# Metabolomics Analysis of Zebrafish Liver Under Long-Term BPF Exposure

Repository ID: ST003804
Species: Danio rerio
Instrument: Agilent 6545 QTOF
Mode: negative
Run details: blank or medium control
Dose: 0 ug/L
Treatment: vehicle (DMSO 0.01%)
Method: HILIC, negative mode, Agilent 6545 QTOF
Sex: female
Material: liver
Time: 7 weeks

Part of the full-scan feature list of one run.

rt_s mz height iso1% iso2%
292 336.9 7.8e2 - -
292 155.0 7.7e2 - -
292 168.0 6.1e2 - -
293 216.1 6.3e2 - -
293 327.0 5.4e2 - -
294 173.0 4.2e3 10 -
294 153.0 1.2e3 - -
294 154.9 7.4e2 - -
294 290.0 6.9e2 - -
294 116.9 6.5e2 - -
295 236.1 4.8e2 - -
296 116.1 5.2e3 7 -
296 88.0 4.5e2 - -
298 171.1 1.1e3 - -
299 114.1 8.3e3 7 -
299 125.9 5.0e2 - -
300 171.1 1.2e3 - -
300 282.1 7.9e2 - -
301 175.0 6.5e2 - -
302 138.0 8.7e2 - -
302 246.1 6.3e2 - -
303 97.0 1.6e4 - -
303 99.0 4.6e3 - -
303 199.8 1.7e3 - -
303 175.1 9.6e2 - -
303 134.9 7.1e2 - -
303 209.0 6.3e2 - -
303 226.0 6.3e2 - -
303 162.9 4.8e2 - -
303 160.8 4.6e2 - -
304 197.8 3.5e3 - -
304 229.0 3.0e3 - -
304 210.9 3.0e3 - -
304 195.8 2.7e3 - -
304 131.0 7.6e2 - -
304 134.9 7.0e2 - -
304 111.0 4.8e2 - -
305 227.0 8.5e3 6 -
305 138.0 2.1e3 - -
305 170.8 8.4e2 - -
305 132.9 7.3e2 - -
305 215.0 6.3e2 - -
305 168.8 5.5e2 - -
306 208.9 7.1e3 9 -
306 179.1 2.1e3 - -
307 149.0 1.4e3 - -
307 255.8 8.5e2 - -
307 257.8 6.5e2 - -
307 348.9 4.9e2 - -
307 288.9 4.6e2 - -
309 123.9 6.2e2 - -
309 113.0 5.8e2 - -
309 346.9 5.7e2 - -
310 286.9 8.8e2 - -
313 135.0 7.2e3 4 -
313 309.0 6.7e2 - -
313 89.0 5.3e2 - -
313 171.0 5.2e2 - -
314 191.0 3.6e3 - -
314 129.0 2.3e3 - -
315 143.1 5.1e2 - -
315 152.0 4.7e2 - -
316 173.0 3.9e3 14 -
316 220.1 7.3e2 - -
317 310.1 1.2e3 25 -
318 132.0 1.2e3 - -
318 337.9 1.2e3 - -
318 232.9 9.9e2 - -
318 336.9 7.9e2 - -
318 310.9 4.6e2 - -
320 173.0 5.7e3 - -
320 175.0 4.9e2 - -
320 89.0 4.7e2 - -
321 179.1 2.0e3 - -
321 339.9 5.2e2 - -
322 194.9 1.5e3 - -
322 354.0 1.4e3 24 -
322 173.1 6.5e2 - -
323 180.1 2.1e3 - -
323 77.0 1.1e3 - -
323 212.1 6.4e2 - -
325 184.1 5.5e2 - -
326 165.0 8.1e3 - -
326 171.0 7.7e2 - -
327 154.9 1.0e3 - -
329 127.1 1.8e3 - -
330 280.1 3.0e3 12 -
330 301.0 7.3e2 - -
332 309.0 1.4e3 - -
332 335.0 7.3e2 - -
333 135.0 2.1e4 4 -
333 102.1 1.3e3 - -
333 327.1 1.1e3 - -
333 317.0 5.3e2 - -
334 89.0 2.3e3 - -
334 239.0 7.4e2 - -
336 101.0 1.2e3 - -
336 315.1 9.2e2 - -
336 191.1 7.3e2 - -
336 117.0 4.9e2 - -
337 167.0 4.9e3 - -
337 154.0 2.1e3 - -
337 359.1 1.5e3 - -
337 361.0 1.1e3 - -
337 185.0 8.4e2 - -
337 215.1 5.8e2 - -
337 85.0 5.2e2 - -
338 215.0 1.9e3 - -
338 367.1 1.5e3 - -
338 101.0 1.4e3 - -
338 217.0 7.7e2 - -
338 149.0 4.9e2 - -
339 113.0 1.9e3 - -
340 403.0 1.7e3 25 -
340 83.0 6.7e2 - -
341 391.1 6.0e3 14 -
341 487.1 1.1e3 - -
342 383.1 3.9e3 14 20
342 99.0 3.2e3 - -
342 390.1 1.3e3 - -
343 203.1 4.0e5 5 1
343 415.1 1.2e4 14 -
343 104.0 7.8e3 - -
343 414.1 2.3e3 - -
343 407.1 1.3e3 - -
344 171.0 2.2e3 - -
344 307.0 5.6e2 - -
346 283.3 7.5e2 - -
346 185.0 6.4e2 - -
348 395.1 5.5e3 16 -
348 210.0 5.6e2 - -
349 85.0 5.0e2 - -
352 245.0 7.0e3 7 -
352 784.2 1.2e3 31 -
352 175.0 1.1e3 - -
352 248.1 1.0e3 - -
353 101.0 2.2e3 - -
353 173.0 1.5e3 - -
353 194.9 6.7e2 - -
353 229.0 5.2e2 - -
353 360.0 5.2e2 - -
353 117.0 4.6e2 - -
354 209.0 1.4e3 - -
354 85.0 6.1e2 - -
354 149.0 5.3e2 - -
355 161.0 2.9e3 - -
355 361.0 2.6e3 18 -
355 227.0 1.5e3 - -
355 353.1 5.5e2 - -
356 179.1 1.8e4 6 -
356 89.0 1.1e4 5 -
356 119.0 5.9e3 - -
356 359.1 4.7e3 17 -
356 367.1 3.4e3 12 -
356 71.0 2.9e3 - -
356 113.0 2.7e3 - -
356 215.0 2.7e3 - -
356 101.0 2.5e3 - -
356 143.0 1.6e3 - -
356 547.2 1.5e3 - -
356 283.0 9.2e2 - -
356 189.0 8.9e2 - -
356 366.1 8.0e2 - -
356 131.0 7.9e2 - -
356 111.0 6.5e2 - -
356 225.1 4.8e2 - -
357 147.0 1.6e3 - -
357 217.0 9.9e2 - -
357 116.9 7.8e2 - -
357 236.1 4.9e2 - -
358 195.1 5.8e3 7 -
360 310.1 2.1e3 17 -
360 383.1 5.0e2 - -
361 298.1 1.9e4 8 -
361 292.0 1.0e3 31 -
361 101.0 9.8e2 - -
362 165.0 5.8e3 - -
363 118.1 3.3e4 4 -
363 310.1 3.8e3 10 -
363 292.1 1.8e3 - -
363 74.0 8.5e2 - -
363 261.1 8.5e2 - -
364 88.0 2.5e4 3 -
364 130.1 1.6e4 5 -
364 173.0 2.3e3 - -
364 392.2 5.8e2 - -
365 128.0 5.2e2 - -
366 174.0 1.6e3 - -
368 175.0 1.7e5 4 1
368 124.0 4.7e4 - -
368 115.0 2.1e3 - -
368 87.0 1.7e3 - -
368 341.1 4.8e2 - -
369 351.1 9.2e3 11 -
370 126.0 7.6e3 - -
371 300.0 7.0e3 10 -
371 359.0 3.9e3 15 -
371 318.1 2.9e3 - -
371 171.0 2.1e3 - -
371 358.0 9.8e2 - -
372 124.0 4.4e5 - -
372 381.1 1.0e3 - -
374 249.0 3.5e4 5 6
374 126.0 1.2e4 - -
374 499.1 2.9e3 - -
374 168.0 1.2e3 - -
374 624.1 1.0e3 - -
374 749.1 6.7e2 - -
374 501.0 5.3e2 - -
374 374.0 5.1e2 - -
375 80.0 9.8e3 - -
375 125.0 7.7e3 - -
375 82.0 5.4e2 - -
375 874.1 5.2e2 - -
376 320.1 9.3e2 - -
380 195.0 1.7e3 - -
380 999.1 4.5e2 - -
381 808.1 9.3e2 - -
382 403.6 8.2e2 - -
384 298.0 2.4e3 - -
384 279.1 9.3e2 - -
384 196.0 5.1e2 - -
386 270.1 1.5e3 - -
386 263.1 4.6e2 - -
387 154.1 6.3e3 - -
387 125.0 5.5e2 - -
387 128.0 5.4e2 - -
389 145.1 6.0e4 4 -
389 291.1 2.2e3 - -
389 127.1 1.7e3 - -
389 313.1 7.7e2 - -
390 300.1 7.4e2 - -
391 195.1 5.0e3 6 -
391 111.0 4.8e2 - -
392 319.0 1.6e3 - -
392 143.0 5.7e2 - -
393 209.0 6.7e2 - -
394 131.0 6.6e3 - -
394 487.2 2.9e3 - -
394 129.0 1.1e3 - -
394 113.0 6.4e2 - -
395 205.0 1.8e3 - -
396 337.1 3.2e3 13 -
396 305.0 8.2e2 - -
397 473.2 2.5e3 16 -
398 341.1 2.5e3 - -
398 179.1 1.6e3 - -
398 496.2 1.1e3 - -
399 161.0 4.9e3 9 -
399 664.1 3.3e3 28 -
399 147.0 1.6e3 - -
399 209.0 8.7e2 - -
399 466.1 6.6e2 - -
399 155.0 6.1e2 - -
399 533.1 5.9e2 - -
399 683.2 5.3e2 - -
399 101.0 5.0e2 - -
400 173.0 2.8e3 - -
400 255.2 1.4e3 - -
400 221.1 6.6e2 - -
400 83.0 5.2e2 - -
401 146.0 2.9e3 - -
401 191.0 2.4e3 - -
401 104.0 2.3e3 - -
401 286.1 1.4e3 - -
401 446.2 1.2e3 - -
401 278.0 6.2e2 - -
401 116.9 5.5e2 - -
401 89.0 5.3e2 - -
403 91.0 1.5e3 - -
404 236.0 9.4e2 - -
404 173.0 7.8e2 - -
405 688.2 1.5e3 25 -
405 424.0 6.7e2 - -
405 252.0 4.9e2 - -
406 346.1 1.4e4 10 -
407 453.1 1.4e3 - -
407 189.0 8.6e2 - -
407 653.1 8.3e2 - -
407 267.0 7.2e2 - -
409 111.0 4.7e3 - -
409 79.0 2.3e3 - -
409 418.1 1.0e3 - -
411 306.1 1.0e5 7 3
411 174.1 4.4e3 9 -
411 613.2 1.4e3 - -
411 152.5 5.8e2 - -
412 131.1 2.3e3 - -
413 488.2 1.8e3 19 -
413 91.0 1.5e3 - -
414 214.0 1.0e3 - -
415 662.1 7.7e3 20 -
415 540.1 2.2e3 19 -
415 102.1 2.0e3 - -
415 128.0 1.0e3 - -
415 969.2 5.0e2 - -
416 146.0 4.3e4 5 1
417 293.1 5.9e2 - -
418 281.0 1.8e3 - -
419 174.0 3.2e3 - -
419 320.0 1.0e3 - -
420 91.0 1.4e3 - -
420 194.9 6.2e2 - -
421 84.0 5.9e3 - -
421 173.0 1.1e3 - -
424 132.0 4.7e4 4 2
424 115.0 5.9e2 - -
425 88.0 1.8e3 - -
427 244.1 2.5e4 6 -
427 97.0 2.2e4 - -
427 182.1 6.4e3 6 -
427 79.0 3.3e3 - -
427 124.0 8.2e2 - -
427 168.0 8.1e2 - -
427 280.0 6.6e2 - -
427 152.0 5.1e2 - -
427 427.1 5.1e2 - -
428 123.0 2.0e3 - -
428 96.0 2.0e3 - -
428 228.1 1.7e3 - -
428 91.0 1.4e3 - -
428 167.0 1.2e3 - -
428 548.2 6.5e2 - -
429 117.0 4.1e3 - -
429 103.0 6.5e2 - -
430 154.1 1.3e3 - -
431 168.0 1.6e3 - -
433 171.0 5.7e3 - -
434 147.0 3.1e3 - -
434 317.0 5.5e2 - -
435 101.0 3.2e3 - -
435 558.1 2.8e3 17 -
435 675.2 5.8e2 - -
436 145.0 1.5e4 - -
437 323.0 2.9e3 - -
437 649.2 9.3e2 - -
438 173.0 6.5e2 - -
440 179.1 7.2e2 - -
440 96.0 4.7e2 - -
441 169.0 6.3e2 - -
442 240.0 6.4e2 - -
442 298.1 4.7e2 - -
443 606.1 1.7e4 15 4
443 443.1 8.2e2 - -
443 487.1 6.2e2 - -
445 426.0 5.6e3 11 -
446 503.2 1.1e4 16 5
446 341.1 4.6e3 12 -
446 161.0 3.1e3 - -
446 210.0 2.2e3 - -
446 425.1 1.1e3 - -
446 383.1 6.8e2 - -
448 347.0 1.9e4 9 -
449 851.2 6.6e2 - -
451 229.0 8.5e2 - -
451 613.1 6.8e2 - -
452 91.0 1.5e3 - -
453 445.0 6.5e2 - -
453 601.1 4.9e2 - -
454 71.0 6.4e2 - -
455 115.0 3.8e3 - -
455 89.0 7.2e2 - -
456 196.9 6.1e2 - -
456 174.9 5.9e2 - -
457 133.0 8.3e4 3 6
457 231.0 1.2e3 - -
457 140.0 9.6e2 - -
457 196.0 7.3e2 - -
457 222.0 5.6e2 - -
458 97.0 9.9e3 - -
458 207.0 5.0e3 8 -
458 153.0 2.7e3 - -
458 194.9 1.8e3 - -
458 292.9 1.0e3 - -
458 254.9 5.6e2 - -
459 79.0 2.7e3 - -
459 305.0 5.3e2 - -
463 357.0 1.6e3 - -
465 259.0 4.0e3 9 -
465 519.1 4.9e2 - -
472 565.0 2.1e4 12 4
472 289.0 1.5e3 - -
473 665.2 7.5e3 23 6
475 403.0 5.9e2 - -
477 169.0 2.4e4 3 4
477 151.0 4.7e2 - -
479 185.0 1.1e3 - -
480 362.1 1.1e3 - -
481 506.0 5.9e3 11 -
482 554.1 8.2e2 - -
485 139.0 1.6e3 - -
485 97.0 1.2e3 - -
486 337.0 4.8e2 - -
487 259.0 9.4e3 6 -
488 351.1 4.8e2 - -
489 173.0 7.5e2 - -
492 89.0 5.5e2 - -
493 371.5 1.3e3 - -
493 744.1 9.0e2 - -
494 97.0 3.0e3 - -
